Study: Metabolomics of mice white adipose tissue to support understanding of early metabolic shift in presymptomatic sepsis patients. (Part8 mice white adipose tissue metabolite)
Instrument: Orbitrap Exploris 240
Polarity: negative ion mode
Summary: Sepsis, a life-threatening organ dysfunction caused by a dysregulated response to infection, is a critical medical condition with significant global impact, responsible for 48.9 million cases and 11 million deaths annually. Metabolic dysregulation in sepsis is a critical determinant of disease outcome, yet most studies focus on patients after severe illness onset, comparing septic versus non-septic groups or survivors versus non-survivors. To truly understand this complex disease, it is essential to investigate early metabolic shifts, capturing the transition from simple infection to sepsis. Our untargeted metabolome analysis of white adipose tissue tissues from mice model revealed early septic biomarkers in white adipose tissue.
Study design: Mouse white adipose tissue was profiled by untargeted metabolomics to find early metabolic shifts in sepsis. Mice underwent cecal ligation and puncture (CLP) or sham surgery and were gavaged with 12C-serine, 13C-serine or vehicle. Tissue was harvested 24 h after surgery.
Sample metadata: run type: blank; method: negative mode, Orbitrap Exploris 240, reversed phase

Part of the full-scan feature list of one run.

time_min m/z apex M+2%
11.34 418.846 3.1e4 -
11.35 126.874 5.2e4 -
11.35 270.971 4.6e4 -
11.35 147.947 4.6e4 -
11.35 358.841 4.6e4 -
11.35 678.796 3.6e4 -
11.35 616.767 3.6e4 -
11.35 388.890 2.8e4 -
11.35 319.890 2.7e4 -
11.35 222.841 2.7e4 -
11.35 209.928 2.6e4 -
11.37 598.854 4.4e4 -
11.37 344.864 3.0e4 -
11.37 495.791 2.5e4 -
11.38 302.874 4.0e4 -
11.38 75.009 3.7e4 -
11.38 117.000 3.4e4 -
11.38 606.788 3.3e4 -
11.38 482.810 2.7e4 -
11.40 102.934 9.6e4 -
11.40 556.720 4.0e4 -
11.40 175.961 3.9e4 -
11.40 582.881 3.4e4 -
11.40 327.907 2.7e4 -
11.41 390.873 4.1e4 -
11.41 357.922 3.7e4 -
11.41 276.896 3.7e4 -
11.41 778.711 3.3e4 -
11.41 251.915 3.0e4 -
11.41 591.762 2.8e4 -
11.41 464.163 2.7e4 -
11.42 219.950 8.3e4 -
11.42 299.825 3.8e4 -
11.42 228.897 3.7e4 -
11.42 257.920 3.7e4 -
11.42 348.839 3.5e4 -
11.42 488.780 3.4e4 -
11.42 579.813 3.3e4 -
11.42 227.887 2.5e4 -
11.43 541.824 3.8e4 -
11.43 238.858 3.1e4 -
11.43 507.801 2.7e4 -
11.43 336.846 2.7e4 -
11.43 179.903 2.4e4 -
11.45 690.750 3.9e4 -
11.45 159.887 3.8e4 -
11.45 365.884 3.1e4 -
11.45 318.891 2.6e4 -
11.46 219.950 8.1e4 -
11.46 611.718 4.0e4 -
11.46 154.974 3.0e4 -
11.46 293.179 2.4e4 -
11.47 860.678 3.2e4 -
11.48 214.880 2.9e4 -
11.49 288.937 4.4e4 -
11.49 189.940 4.0e4 -
11.49 616.769 3.4e4 -
11.49 236.920 3.4e4 -
11.49 262.888 2.8e4 -
11.50 748.724 4.9e4 -
11.50 231.871 4.1e4 -
11.50 530.792 3.2e4 -
11.50 340.203 3.1e4 -
11.52 451.808 3.6e4 -
11.53 793.690 4.6e4 -
11.53 450.842 3.8e4 -
11.53 191.946 3.5e4 -
11.53 102.957 3.1e4 -
11.53 114.949 2.6e4 -
11.54 102.934 7.6e4 -
11.54 372.901 3.6e4 -
11.54 517.779 3.6e4 -
11.54 335.881 3.5e4 -
11.54 538.801 3.4e4 -
11.54 173.876 3.3e4 -
11.54 550.800 3.1e4 -
11.54 319.890 3.0e4 -
11.54 394.817 2.9e4 -
11.55 256.921 3.8e4 -
11.55 119.033 3.4e4 -
11.55 535.807 3.1e4 -
11.55 199.894 2.8e4 -
11.55 483.792 2.6e4 -
11.55 468.816 2.6e4 -
11.56 489.825 5.0e4 -
11.56 271.228 4.1e4 -
11.56 123.911 3.7e4 -
11.56 519.778 3.4e4 -
11.56 464.803 3.3e4 -
11.56 209.919 3.2e4 -
11.56 246.908 3.2e4 -
11.56 186.114 2.6e4 -
11.56 146.943 2.5e4 -
11.57 330.827 3.2e4 -
11.57 333.864 3.1e4 -
11.58 87.925 4.8e4 -
11.58 463.890 3.4e4 -
11.58 162.934 2.5e4 -
11.59 363.882 3.5e4 -
11.59 417.850 3.0e4 -
11.60 496.790 4.5e4 -
11.60 290.890 3.4e4 -
11.60 673.742 3.4e4 -
11.60 766.694 3.3e4 -
11.60 744.784 3.0e4 -
11.61 260.902 3.3e4 -
11.61 305.910 2.6e4 -
11.62 306.908 3.6e4 -
11.62 131.944 3.4e4 -
11.62 236.880 2.7e4 -
11.62 450.842 2.6e4 -
11.62 209.929 2.6e4 -
11.62 145.925 2.5e4 -
11.62 477.779 2.4e4 -
11.64 617.768 3.7e4 -
11.64 616.768 3.0e4 -
11.64 557.814 3.0e4 -
11.64 171.947 2.5e4 -
11.64 608.736 2.4e4 -
11.65 219.951 1.1e5 -
11.65 231.871 4.0e4 -
11.65 624.708 3.3e4 -
11.65 550.799 3.3e4 -
11.65 75.009 3.1e4 -
11.65 328.891 2.7e4 -
11.66 175.962 5.1e4 -
11.66 251.915 4.1e4 -
11.66 266.896 3.8e4 -
11.66 538.801 3.1e4 -
11.66 117.000 2.7e4 -
11.66 350.858 2.6e4 -
11.67 339.233 5.7e4 -
11.67 302.874 3.6e4 -
11.67 104.929 3.6e4 -
11.67 261.900 2.7e4 -
11.67 344.864 2.5e4 -
11.68 200.859 1.0e5 -
11.68 127.942 5.2e4 -
11.68 165.894 4.0e4 -
11.68 201.867 3.8e4 -
11.68 174.952 3.4e4 -
11.68 259.872 3.1e4 -
11.69 556.720 4.1e4 -
11.69 130.984 3.4e4 -
11.69 330.827 2.9e4 -
11.69 221.842 2.5e4 -
11.69 261.881 2.4e4 -
11.70 539.826 3.4e4 -
11.71 170.833 3.7e4 -
11.71 186.113 3.5e4 -
11.71 330.899 2.6e4 -
11.71 174.961 2.6e4 -
11.71 337.876 2.5e4 -
11.72 102.934 8.3e4 -
11.72 462.878 6.4e4 -
11.72 474.781 4.4e4 -
11.72 178.904 4.3e4 -
11.72 101.981 4.2e4 -
11.72 100.953 2.8e4 -
11.73 602.765 2.9e4 -
11.73 336.846 2.7e4 -
11.75 112.988 4.7e4 -
11.75 488.808 4.1e4 -
11.75 325.907 3.5e4 -
11.75 302.874 3.5e4 -
11.75 403.849 3.5e4 -
11.75 790.696 3.3e4 -
11.75 193.997 3.2e4 -
11.75 488.778 3.0e4 -
11.75 347.841 2.6e4 -
11.75 138.900 2.6e4 -
11.76 308.864 3.6e4 -
11.76 320.834 3.4e4 -
11.77 680.058 1.0e5 -
11.77 670.029 6.2e4 -
11.77 466.796 3.4e4 -
11.77 220.945 3.4e4 -
11.77 162.933 3.3e4 -
11.77 348.839 3.0e4 -
11.77 343.893 2.8e4 -
11.78 312.837 5.1e4 -
11.78 407.879 4.7e4 -
11.78 174.926 3.9e4 -
11.78 251.914 3.6e4 -
11.78 330.826 2.6e4 -
11.78 318.872 2.5e4 -
11.79 355.849 4.1e4 -
11.79 256.867 3.8e4 -
11.79 176.949 3.4e4 -
11.79 667.704 3.3e4 -
11.79 483.792 3.1e4 -
11.79 236.920 2.8e4 -
11.79 262.858 2.8e4 -
11.79 227.887 2.8e4 -
11.79 611.718 2.6e4 -
11.79 306.908 2.6e4 -
11.79 579.813 2.5e4 -
11.79 178.961 2.4e4 -
11.80 219.951 1.2e5 -
11.80 507.876 3.7e4 -
